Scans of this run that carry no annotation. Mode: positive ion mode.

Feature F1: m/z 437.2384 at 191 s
437.236, 100
237.108, 11
235.088, 10
105.068, 7
388.231, 5

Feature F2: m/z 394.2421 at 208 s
376.231, 100
394.239, 71
358.217, 22
377.230, 21
205.132, 12
155.087, 12
163.109, 11
392.228, 9
277.125, 9
341.101, 8
359.221, 8
316.033, 8
145.098, 8
321.059, 8

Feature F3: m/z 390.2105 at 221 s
205.131, 100
206.134, 40
376.231, 30
358.220, 10
178.123, 9
374.215, 9
149.020, 7
207.096, 6
179.123, 5
207.136, 5
129.067, 5
157.100, 5
140.051, 5
163.082, 4

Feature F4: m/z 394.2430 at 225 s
376.231, 100
394.241, 88
358.221, 30
392.226, 26
377.233, 25
143.084, 11
344.199, 11
129.070, 10
378.233, 10
97.011, 9
140.053, 9
166.068, 8
359.224, 6
119.085, 6

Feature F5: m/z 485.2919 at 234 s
485.288, 100
412.289, 88
466.315, 58
337.262, 50
430.294, 46
413.278, 39
157.104, 39
467.320, 37
431.301, 34
448.306, 30
319.234, 29
470.287, 25
213.160, 24
229.170, 21

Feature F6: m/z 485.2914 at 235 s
412.284, 100
466.312, 90
430.294, 56
448.305, 51
319.245, 36
337.245, 34
449.308, 29
431.297, 28
482.268, 24
227.145, 24
241.201, 24
413.264, 22
261.108, 21
449.269, 21

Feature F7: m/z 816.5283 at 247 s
488.298, 100
489.300, 30
412.283, 20
351.211, 18
466.311, 13
430.295, 12
484.203, 10
446.201, 9
448.301, 9
490.297, 8
413.292, 8
471.209, 8
701.134, 7
467.183, 7

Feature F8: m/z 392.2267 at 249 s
392.225, 100
374.214, 47
390.208, 36
372.200, 26
149.019, 18
117.067, 15
375.218, 15
152.053, 12
155.084, 11
129.072, 11
159.082, 11
224.109, 11
376.223, 11
99.023, 10

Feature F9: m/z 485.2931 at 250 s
412.284, 100
485.289, 86
466.316, 79
430.294, 75
337.254, 47
413.281, 40
470.287, 34
319.241, 30
448.305, 27
449.307, 23
158.084, 18
431.294, 17
213.161, 17
467.318, 17

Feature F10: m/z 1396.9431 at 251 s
466.317, 100
931.626, 99
430.296, 59
448.306, 49
932.629, 47
412.285, 35
467.320, 29
431.297, 18
449.309, 17
933.629, 16
468.323, 7
413.289, 7
1396.926, 5
934.625, 4

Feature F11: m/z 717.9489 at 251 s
504.262, 100
466.315, 50
412.284, 44
430.294, 35
413.288, 27
505.264, 27
717.943, 27
337.253, 25
448.306, 11
485.287, 10
467.321, 10
431.295, 9
522.272, 8
523.275, 8

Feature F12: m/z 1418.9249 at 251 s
488.299, 100
953.603, 55
954.608, 39
489.303, 32
466.316, 28
430.295, 15
955.606, 14
412.280, 12
970.569, 11
969.572, 10
448.304, 9
931.627, 8
490.305, 7
431.299, 6

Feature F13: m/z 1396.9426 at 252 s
466.315, 100
430.298, 90
931.622, 88
448.304, 54
412.283, 40
932.623, 34
431.305, 29
467.319, 22
413.287, 19
933.629, 18
449.307, 15
468.320, 10
133.101, 8
934.628, 7

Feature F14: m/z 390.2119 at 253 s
390.208, 100
374.215, 43
372.197, 35
137.095, 17
97.011, 16
178.066, 15
107.051, 13
358.183, 13
152.052, 13
263.162, 12
137.060, 11
149.020, 11
99.021, 10
204.086, 10

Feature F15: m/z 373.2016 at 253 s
358.219, 100
373.198, 16
359.222, 13
105.069, 9
107.049, 8
371.103, 8
326.197, 7
274.159, 6
344.201, 6
355.173, 6
283.180, 6
146.963, 5
175.109, 5
353.680, 5

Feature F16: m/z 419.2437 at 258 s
376.229, 100
404.260, 96
358.219, 50
372.236, 14
377.231, 12
404.193, 11
97.010, 10
166.066, 10
105.068, 10
117.069, 10
419.245, 9
128.060, 9
129.068, 9
405.269, 9

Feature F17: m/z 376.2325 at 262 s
358.219, 100
376.230, 18
359.222, 17
360.223, 9
374.214, 5
274.164, 5
326.194, 3
166.068, 2

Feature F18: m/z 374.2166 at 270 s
374.215, 100
358.219, 66
359.223, 16
342.188, 6
157.100, 6
119.087, 6
142.074, 6
152.052, 6
372.275, 5
372.186, 5
124.028, 5
171.116, 4
97.009, 4
170.101, 4

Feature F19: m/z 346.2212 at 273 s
346.220, 100
166.068, 13
152.052, 7
181.088, 6
105.070, 6
148.115, 5
135.030, 5
99.022, 5
117.070, 5
145.100, 4
171.115, 4
95.083, 4
103.054, 4
133.100, 4

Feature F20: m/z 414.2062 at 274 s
376.231, 100
358.221, 35
377.232, 33
412.205, 16
119.085, 14
378.231, 12
414.206, 12
105.071, 8
148.112, 8
344.202, 8
131.086, 7
360.213, 7
145.108, 6
157.097, 6

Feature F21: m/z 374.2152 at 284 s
358.217, 100
374.216, 90
137.042, 53
135.116, 52
152.051, 48
166.072, 45
139.042, 43
103.053, 37
357.201, 35
111.084, 34
117.069, 33
139.122, 33
279.145, 33
134.096, 33

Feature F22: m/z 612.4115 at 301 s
594.401, 100
595.399, 43
612.415, 33
167.070, 22
596.407, 22
104.072, 20
157.097, 13
145.102, 11
147.116, 10
331.169, 10
155.085, 10
105.070, 9
133.101, 9
609.324, 9

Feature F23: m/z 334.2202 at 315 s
334.219, 100
302.194, 19
259.170, 12
152.050, 11
131.084, 11
161.098, 10
313.690, 10
145.102, 10
189.132, 9
275.001, 9
155.087, 9
142.053, 8
181.092, 8
131.048, 8

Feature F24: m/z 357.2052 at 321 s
357.202, 100
328.214, 21
260.145, 15
355.176, 11
145.099, 10
121.101, 10
158.102, 10
301.220, 10
337.211, 9
289.791, 8
159.071, 8
139.046, 8
93.935, 7
149.100, 7

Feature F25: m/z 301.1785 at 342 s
301.177, 100
147.112, 10
131.083, 9
157.099, 7
213.160, 7
299.197, 7
145.102, 6
297.106, 6
162.140, 5
279.087, 5
117.070, 5
247.175, 4
119.086, 4
133.128, 4

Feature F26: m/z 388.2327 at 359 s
388.231, 100
166.067, 15
149.022, 12
328.208, 12
358.187, 10
145.101, 9
329.216, 8
190.073, 7
99.024, 7
137.039, 7
131.085, 7
140.052, 6
374.215, 6
138.040, 5

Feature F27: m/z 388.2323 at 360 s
388.231, 100
97.013, 7
166.069, 7
178.068, 6
147.119, 5
137.041, 5
328.208, 5
140.052, 4
260.145, 4
329.210, 4
247.151, 4
159.107, 3
191.120, 3
91.062, 3

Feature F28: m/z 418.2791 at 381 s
418.276, 100
105.073, 12
374.216, 10
341.093, 8
386.246, 7
167.076, 7
152.052, 7
131.094, 7
350.923, 7
99.021, 7
319.219, 6
310.144, 6
181.094, 6
141.062, 4

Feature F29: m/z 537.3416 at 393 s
537.339, 100
534.396, 3
465.231, 3
156.076, 3
215.091, 3
142.061, 2
491.337, 2
507.494, 2
535.318, 2

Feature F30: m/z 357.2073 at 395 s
119.085, 100
328.208, 88
113.046, 79
137.039, 76
140.054, 67
135.031, 53
143.089, 51
172.929, 50
294.186, 50
333.667, 49
266.191, 48
345.701, 48
166.069, 45
355.179, 43

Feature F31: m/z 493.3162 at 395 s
493.315, 100
111.042, 4
200.103, 3
317.364, 3
412.280, 3
381.179, 3
436.072, 3
367.179, 3
279.893, 3
457.085, 2
156.066, 2
287.143, 2
491.261, 2

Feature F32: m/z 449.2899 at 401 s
449.287, 100
111.043, 8
156.077, 7
338.163, 5
414.168, 4
199.091, 3
214.125, 3
437.190, 3
215.087, 3
337.156, 3
170.093, 2
142.058, 2
263.160, 2

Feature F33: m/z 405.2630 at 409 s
405.260, 100
184.056, 12
293.131, 10
390.248, 10
254.733, 7
403.226, 7
178.070, 7
372.212, 7
130.080, 7
313.186, 7
123.005, 6
167.087, 6
314.165, 6
201.134, 5

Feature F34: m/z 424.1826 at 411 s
360.235, 100
424.180, 31
361.238, 22
375.212, 16
166.067, 13
219.101, 11
372.062, 10
140.057, 9
178.101, 8
328.203, 7
422.241, 7
157.102, 6
421.234, 6

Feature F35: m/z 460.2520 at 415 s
460.249, 100
268.166, 6
337.229, 5
336.232, 5
352.219, 4
188.107, 4
260.068, 4
458.374, 4
286.160, 3
189.107, 3
255.151, 3
366.244, 2
174.088, 2

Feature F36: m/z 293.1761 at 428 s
179.144, 100
277.216, 55
237.112, 34
278.220, 19
277.170, 15
151.117, 15
191.106, 13
135.117, 12
209.123, 12
121.099, 12
177.125, 11
121.032, 10
293.179, 10
175.152, 9

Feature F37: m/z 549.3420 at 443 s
549.337, 100
403.245, 19
319.189, 15
337.194, 15
537.003, 14
421.257, 12
293.170, 10
487.348, 9
505.348, 8
404.251, 7
375.250, 7
153.053, 7
194.105, 6
324.708, 6

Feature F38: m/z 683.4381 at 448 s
683.431, 100
519.157, 7
118.988, 7
308.254, 7
265.040, 6
328.075, 6
514.072, 6
224.104, 5
679.472, 4
364.241, 4
385.240, 4
597.315, 4
271.153, 4
350.270, 4

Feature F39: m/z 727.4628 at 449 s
727.460, 100
376.231, 7
365.178, 5
725.246, 4
65.922, 4
184.079, 4
147.081, 4
335.127, 3
366.197, 3

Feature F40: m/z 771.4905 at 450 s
771.486, 100
385.235, 8
344.249, 7
623.244, 6
250.132, 6
768.081, 6
768.593, 5
769.403, 5
358.216, 4

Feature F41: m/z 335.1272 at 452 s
332.330, 100
105.068, 46
120.093, 43
219.115, 37
287.212, 35
333.334, 35
333.217, 32

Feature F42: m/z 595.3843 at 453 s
595.380, 100
259.116, 3
592.422, 3
280.136, 2
509.274, 2
321.204, 2
243.111, 2
200.102, 2
347.165, 2
301.139, 1

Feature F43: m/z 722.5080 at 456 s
722.501, 100
247.205, 23
365.188, 18
147.080, 17
720.491, 15
706.482, 13
361.234, 12
441.204, 12
598.438, 12
705.481, 11
375.250, 9

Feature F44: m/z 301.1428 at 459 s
301.141, 100
119.084, 13
212.241, 10
117.070, 10
229.190, 9
129.075, 7
105.068, 6
257.199, 6
169.098, 6
197.106, 6
159.114, 6
173.133, 6
299.199, 5
179.003, 5

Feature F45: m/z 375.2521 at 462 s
375.251, 100
272.146, 8
356.203, 6
358.228, 5
357.209, 4
372.346, 4
204.081, 4
147.116, 4
290.163, 4
363.041, 4
311.689, 3
148.118, 3
173.136, 3
172.113, 3

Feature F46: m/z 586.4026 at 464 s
573.397, 100
291.228, 43
133.084, 39
165.085, 39
315.196, 34
163.141, 30
247.201, 30
380.208, 27
424.722, 25
511.352, 25
515.792, 25
419.862, 24
584.404, 20
145.102, 19

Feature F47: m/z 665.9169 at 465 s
662.905, 100
663.407, 90
665.913, 44
663.913, 34
664.412, 17
202.087, 14
375.248, 14
651.935, 12
425.772, 10
662.460, 10
551.190, 10
651.904, 10
648.912, 9
155.106, 9

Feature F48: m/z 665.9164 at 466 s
662.906, 100
663.406, 95
663.911, 71
665.916, 56
664.403, 24
612.377, 17
331.221, 16
393.760, 16
596.361, 16
357.204, 15
597.893, 15
202.081, 14
409.784, 14
643.192, 14

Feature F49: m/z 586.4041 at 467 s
573.401, 100
133.087, 51
247.206, 45
584.415, 36
291.230, 25
572.820, 24
579.815, 23
315.238, 23
294.169, 22
550.728, 22
103.062, 21
421.102, 21
163.117, 20
377.254, 19

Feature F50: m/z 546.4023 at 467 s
546.402, 100
529.373, 87
291.233, 40
403.234, 26
530.380, 26
247.207, 22
147.081, 12
133.087, 12
221.141, 11
465.257, 10
215.085, 10
253.148, 9
531.376, 9
121.064, 9

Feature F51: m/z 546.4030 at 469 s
546.399, 100
529.373, 86
530.376, 32
403.228, 32
247.205, 15
287.149, 13
133.085, 12
291.229, 12
221.135, 12
149.089, 11
531.377, 10
177.106, 9
248.212, 9
335.257, 9

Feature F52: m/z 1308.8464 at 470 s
1308.837, 100
967.696, 5
968.701, 4
1286.862, 4
1287.829, 3
1306.838, 3
1086.052, 3
289.196, 3
953.698, 2
969.729, 2
1288.869, 2

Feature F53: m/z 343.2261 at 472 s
343.225, 100
299.197, 8
161.136, 7
211.153, 7
265.847, 6
227.128, 6
257.139, 5
251.199, 5
305.119, 4
195.139, 4

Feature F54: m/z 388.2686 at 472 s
388.267, 100
386.236, 13
240.140, 8
307.152, 8
148.082, 5
143.091, 5
117.070, 4
331.215, 4
131.083, 4
334.336, 4
172.950, 4
211.138, 4
155.094, 4
289.139, 4

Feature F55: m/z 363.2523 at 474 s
363.251, 100
361.240, 39
360.235, 12
301.210, 12
111.075, 10
152.050, 9
91.056, 9
361.746, 9
143.086, 8
305.131, 7
307.160, 7
147.115, 6
131.087, 6

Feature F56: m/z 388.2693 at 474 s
388.267, 100
142.074, 6
386.247, 6
91.054, 6
386.282, 5
385.241, 5
112.991, 5
188.147, 5
139.040, 5
294.199, 4
107.087, 4
168.053, 4
273.065, 4
119.077, 4

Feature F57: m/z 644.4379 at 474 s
219.114, 100
134.095, 67
586.398, 60
586.905, 50
191.116, 39
334.177, 22
593.411, 20
220.115, 19
320.159, 18
484.362, 18
593.912, 16
375.248, 16
579.385, 16
206.152, 15

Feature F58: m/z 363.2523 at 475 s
363.251, 100
361.238, 16
119.088, 12
360.233, 11
328.197, 8
265.266, 8
309.183, 7
121.103, 6
227.132, 6
323.197, 5
236.104, 5

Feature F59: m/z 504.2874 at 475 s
504.287, 100
359.208, 29
485.345, 28
171.062, 19
486.336, 17
360.206, 14
155.071, 11
357.217, 11
187.147, 10
363.154, 10
475.247, 9
172.018, 9
487.357, 9
259.120, 9

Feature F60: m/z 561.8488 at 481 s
293.172, 100
294.178, 16
561.844, 7
168.103, 5
559.292, 4
406.757, 3
416.897, 3
432.293, 3
558.949, 3
560.336, 3
295.189, 3
541.689, 3

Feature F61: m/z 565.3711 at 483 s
293.171, 100
565.367, 23
294.176, 15
561.846, 9
562.852, 9
562.345, 9
293.217, 7
100.077, 6
183.059, 6
141.094, 6
494.275, 4
563.266, 4
295.183, 4
493.257, 4

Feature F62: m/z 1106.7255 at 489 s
1106.719, 100
1085.742, 2
1084.752, 2
689.351, 2
561.851, 1
1104.761, 1
281.193, 1
1104.575, 1

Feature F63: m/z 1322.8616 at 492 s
1322.854, 100
1320.830, 6
829.725, 3
669.905, 2
954.682, 2

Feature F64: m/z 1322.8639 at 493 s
1322.854, 100
670.415, 3
1320.841, 3
669.914, 3
501.379, 2
1317.698, 2
678.913, 1
1306.592, 1

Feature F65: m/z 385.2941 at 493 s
385.293, 100
278.123, 6
109.106, 5
324.318, 5
361.236, 5
145.065, 4
147.021, 4
226.774, 4
325.327, 4
383.218, 4
181.048, 4
227.125, 3
360.235, 3

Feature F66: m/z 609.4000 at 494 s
609.392, 100
475.794, 7
179.074, 7
607.435, 7
529.806, 7
589.423, 7
273.132, 7
509.275, 6
431.203, 6
549.260, 6
606.426, 5
341.211, 4

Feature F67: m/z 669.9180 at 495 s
669.914, 100
420.247, 7
427.240, 6
425.793, 5
134.100, 5
419.271, 5
653.913, 5
419.740, 5
604.870, 5
370.201, 5
448.292, 4
349.193, 4
313.151, 3
413.162, 3

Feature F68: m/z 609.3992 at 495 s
609.395, 100
331.134, 15
215.081, 9
147.125, 8
303.142, 8
560.191, 7
281.170, 5

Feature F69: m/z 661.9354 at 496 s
356.157, 100
134.096, 82
370.174, 70
597.392, 67
597.894, 53
604.400, 42
604.898, 40
357.159, 40
598.392, 22
100.111, 21
661.930, 18
219.112, 18
135.098, 17
238.181, 15

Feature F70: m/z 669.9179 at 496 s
669.915, 100
425.782, 5
131.089, 5
419.744, 4
383.251, 4
448.289, 4
370.208, 4
523.317, 4
666.889, 3
426.282, 3
658.254, 3
605.372, 3
345.233, 3
410.755, 3

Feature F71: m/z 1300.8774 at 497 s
967.703, 100
968.710, 65
953.686, 50
501.353, 38
741.530, 29
954.694, 29
614.440, 27
323.234, 23
969.718, 20
955.692, 19
1300.881, 19
502.354, 18
742.543, 16
469.322, 14

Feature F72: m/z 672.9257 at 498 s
670.415, 100
669.914, 98
672.922, 68
670.914, 40
671.415, 23
455.293, 7
420.235, 4
363.201, 4
363.692, 4
669.473, 4
349.176, 3
370.697, 3
660.929, 3
425.786, 3

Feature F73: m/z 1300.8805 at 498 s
967.704, 100
968.704, 63
614.438, 39
501.350, 33
953.688, 28
954.686, 25
969.706, 17
741.534, 15
1300.875, 15
323.232, 14
615.440, 13
502.353, 12
469.323, 11
970.713, 10

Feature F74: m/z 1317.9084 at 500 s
967.703, 100
968.705, 68
501.351, 35
614.435, 33
741.540, 32
670.413, 28
669.912, 28
670.910, 26
1300.877, 23
323.232, 21
953.693, 17
502.368, 15
615.450, 14
969.710, 12

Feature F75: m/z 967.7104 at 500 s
967.708, 100
501.355, 44
582.416, 23
470.325, 20
669.924, 20
741.535, 19
437.304, 18
469.323, 16
323.236, 15
187.130, 14
270.205, 14
670.419, 13
325.235, 12
615.426, 12

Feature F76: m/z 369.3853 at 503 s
369.383, 100
324.325, 65
325.329, 17
337.215, 11
338.231, 11
119.029, 8
254.073, 8
139.051, 8
272.339, 8
162.095, 8
267.264, 7
259.200, 7
277.183, 7
173.033, 6

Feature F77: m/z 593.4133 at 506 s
553.281, 100
503.243, 94
521.252, 91
565.237, 60
504.254, 44
522.253, 43
134.099, 41
490.354, 37
468.883, 34
133.085, 29
477.261, 28
545.861, 28
404.284, 26
591.344, 22

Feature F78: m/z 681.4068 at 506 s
678.898, 100
679.900, 75
679.400, 70
678.400, 37
677.890, 36
134.097, 31
100.112, 19
433.775, 13
135.102, 13
402.241, 12
559.320, 12
403.244, 10
280.133, 9
431.243, 9

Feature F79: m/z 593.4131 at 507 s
553.278, 100
503.244, 88
565.245, 52
579.261, 34
593.409, 25
504.243, 19
521.255, 19
591.346, 15
477.261, 14
529.216, 13
471.259, 13
554.288, 12
567.791, 11
342.145, 11

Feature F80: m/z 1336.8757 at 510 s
1336.873, 100
671.428, 6
1334.860, 4
970.706, 4

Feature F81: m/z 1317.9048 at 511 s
967.702, 100
968.710, 56
614.444, 30
969.711, 28
501.354, 27
502.358, 16
323.233, 15
742.545, 15
741.533, 15
840.603, 11
615.429, 10
670.426, 10
743.521, 10
270.208, 10

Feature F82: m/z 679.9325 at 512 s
679.928, 100
676.924, 92
677.423, 89
677.917, 29
678.422, 23
425.785, 14
341.207, 13
455.299, 12
219.115, 10
369.233, 10
202.082, 9
538.355, 9
386.724, 8
510.355, 8

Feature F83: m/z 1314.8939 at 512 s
967.701, 100
968.707, 58
501.346, 27
969.711, 27
615.443, 14
614.435, 13
741.540, 13
323.234, 13
742.544, 10
502.367, 9
840.605, 9
469.324, 8
467.360, 8
324.232, 8

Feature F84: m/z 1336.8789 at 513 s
1336.872, 100
969.704, 2
677.431, 1
615.434, 1
967.707, 1
1316.914, 1
614.422, 1
1315.871, 1
627.380, 1
501.358, 1
968.701, 1
1334.868, 1
969.803, 1
1334.011, 1

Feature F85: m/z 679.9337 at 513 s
676.922, 100
679.927, 91
677.421, 90
677.924, 52
678.423, 16
425.783, 9
622.917, 7
426.742, 5
678.005, 5
455.797, 4
307.159, 4
645.403, 4
219.110, 4
651.125, 4

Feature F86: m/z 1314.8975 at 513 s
967.704, 100
968.706, 39
501.351, 24
969.710, 22
614.436, 16
323.232, 12
840.609, 10
469.332, 10
502.360, 10
354.283, 10
741.541, 9
270.205, 8
1314.883, 8
324.231, 7

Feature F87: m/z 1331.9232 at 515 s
967.705, 100
968.707, 54
676.916, 35
501.356, 29
1314.894, 20
1315.904, 20
677.417, 18
969.714, 17
741.533, 14
614.436, 10
1186.822, 10
1185.823, 10
502.352, 9
840.600, 9

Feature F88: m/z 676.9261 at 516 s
676.921, 100
455.304, 4
455.808, 4
370.206, 3
426.745, 3
425.783, 3
614.394, 2
612.396, 2
359.216, 2
503.343, 2
668.417, 2
426.282, 2
386.154, 2
612.886, 2

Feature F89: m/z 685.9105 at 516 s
685.905, 100
315.172, 20
345.238, 16
384.230, 13
417.757, 13
134.099, 12
403.742, 11
682.427, 10
225.112, 10
317.683, 10
683.441, 10
218.122, 10
462.796, 10
361.235, 10

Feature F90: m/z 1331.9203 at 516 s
967.705, 100
968.703, 63
676.924, 34
1314.897, 31
969.704, 28
501.353, 26
677.425, 25
1315.895, 21
614.435, 17
741.540, 16
677.930, 11
323.232, 11
1316.901, 11
678.910, 9

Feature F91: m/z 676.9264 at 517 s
676.922, 100
455.296, 3
426.746, 3
426.289, 2
134.095, 2
425.782, 2
370.204, 2
426.779, 2
455.804, 2
418.751, 1
431.759, 1
517.834, 1
513.254, 1
612.880, 1

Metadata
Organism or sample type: Cyanobacteria
Mass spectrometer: maXis
Preparation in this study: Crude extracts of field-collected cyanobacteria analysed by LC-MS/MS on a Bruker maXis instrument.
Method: maXis LC-MS/MS
Material: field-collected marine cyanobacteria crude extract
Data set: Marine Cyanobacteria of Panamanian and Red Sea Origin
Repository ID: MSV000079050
